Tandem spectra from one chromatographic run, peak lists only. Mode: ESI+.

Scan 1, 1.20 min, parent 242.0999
242.100=100 | 182.081=10 | 224.128=9 | 164.071=8 | 224.092=8 |
70.065=8 | 152.070=6 | 182.118=6 | 171.149=6 | 98.060=6 |
210.075=5 | 110.060=4 | 136.076=4 | 150.091=4 | 168.102=4 |
84.080=4 | 150.055=4 | 100.075=4

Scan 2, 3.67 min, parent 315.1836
315.184=100 | 297.173=11 | 279.207=10 | 100.075=8 | 269.117=8 |
255.101=7 | 105.070=6 | 220.169=5 | 227.107=5 | 241.122=5 |
261.196=5 | 60.044=5 | 70.065=4 | 255.065=4 | 223.112=4 |
93.070=4 | 255.137=4 | 241.086=4

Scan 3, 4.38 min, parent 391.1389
373.130=100 | 345.133=70 | 285.112=69 | 313.107=65 | 257.117=65 |
359.160=64 | 267.101=63 | 271.132=57 | 243.101=56 | 373.169=56 |
359.123=54 | 327.123=51 | 225.091=49 | 271.096=48 | 241.086=46 |
303.122=44 | 253.122=44 | 239.106=44

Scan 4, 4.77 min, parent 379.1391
379.140=100 | 361.129=46 | 333.133=45 | 273.112=44 | 301.107=42 |
227.106=36 | 255.101=35 | 213.091=35 | 315.123=34 | 241.086=34 |
231.101=33 | 215.106=30 | 361.166=30 | 287.128=30 | 319.117=29 |
301.143=28 | 245.117=25 | 259.096=25

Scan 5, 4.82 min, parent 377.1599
377.164=100 | 331.154=37 | 359.150=36 | 331.118=32 | 271.133=31 |
345.143=30 | 299.128=29 | 271.096=28 | 239.106=28 | 341.138=27 |
141.091=27 | 257.117=27 | 243.101=27 | 317.139=27 | 313.143=27 |
227.106=26 | 285.112=25 | 299.091=25

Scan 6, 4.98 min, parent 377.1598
377.163=100 | 359.150=46 | 299.127=35 | 271.096=34 | 331.154=33 |
271.132=32 | 285.112=32 | 243.101=31 | 313.143=29 | 331.117=28 |
239.106=26 | 317.139=25 | 257.117=25 | 229.122=24 | 317.102=24 |
215.106=24 | 303.122=23 | 253.122=23

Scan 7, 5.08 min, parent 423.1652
423.170=100 | 405.156=60 | 345.134=49 | 207.975=40 | 391.147=37 |
285.112=36 | 359.149=35 | 327.122=35 | 299.128=32 | 243.101=30 |
373.129=30 | 387.144=29 | 317.139=28 | 377.160=27 | 313.107=27 |
391.102=25 | 271.096=24 | 363.144=23

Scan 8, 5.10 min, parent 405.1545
405.157=100 | 387.145=31 | 327.123=30 | 359.149=29 | 299.128=28 |
373.131=23 | 345.134=23 | 281.117=21 | 239.106=21 | 387.181=19 |
341.138=19 | 285.112=19 | 253.122=18 | 267.101=17 | 309.112=17 |
257.117=16 | 271.133=15 | 299.091=15

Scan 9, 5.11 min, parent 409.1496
409.151=100 | 391.139=48 | 331.117=46 | 285.112=41 | 271.096=38 |
313.107=38 | 363.144=37 | 303.122=36 | 345.133=35 | 377.130=34 |
299.128=33 | 257.117=33 | 359.113=31 | 391.176=30 | 229.122=29 |
349.129=28 | 289.107=27 | 317.102=25

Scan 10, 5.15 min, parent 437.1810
437.188=100 | 405.164=53 | 419.174=48 | 401.159=42 | 359.112=41 |
299.128=37 | 359.150=36 | 419.136=34 | 391.139=33 | 341.138=32 |
387.145=30 | 201.090=28 | 345.134=28 | 299.091=28 | 239.106=27 |
373.164=27 | 255.101=26 | 243.101=26

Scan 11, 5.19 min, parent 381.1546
381.157=100 | 303.123=77 | 363.144=75 | 349.140=67 | 281.201=67 |
285.112=63 | 243.101=61 | 257.117=60 | 331.117=57 | 215.106=54 |
275.127=51 | 261.112=50 | 289.107=46 | 229.086=45 | 201.091=45 |
229.122=44 | 335.149=43 | 247.096=43

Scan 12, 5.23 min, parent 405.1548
405.156=100 | 387.145=32 | 359.149=29 | 327.123=28 | 299.128=23 |
373.130=22 | 239.106=18 | 345.133=18 | 257.117=17 | 285.112=17 |
253.122=16 | 313.107=15 | 313.143=15 | 341.138=15 | 387.182=14 |
281.117=14 | 267.137=14 | 271.132=14

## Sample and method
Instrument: Orbitrap Fusion Lumos
Study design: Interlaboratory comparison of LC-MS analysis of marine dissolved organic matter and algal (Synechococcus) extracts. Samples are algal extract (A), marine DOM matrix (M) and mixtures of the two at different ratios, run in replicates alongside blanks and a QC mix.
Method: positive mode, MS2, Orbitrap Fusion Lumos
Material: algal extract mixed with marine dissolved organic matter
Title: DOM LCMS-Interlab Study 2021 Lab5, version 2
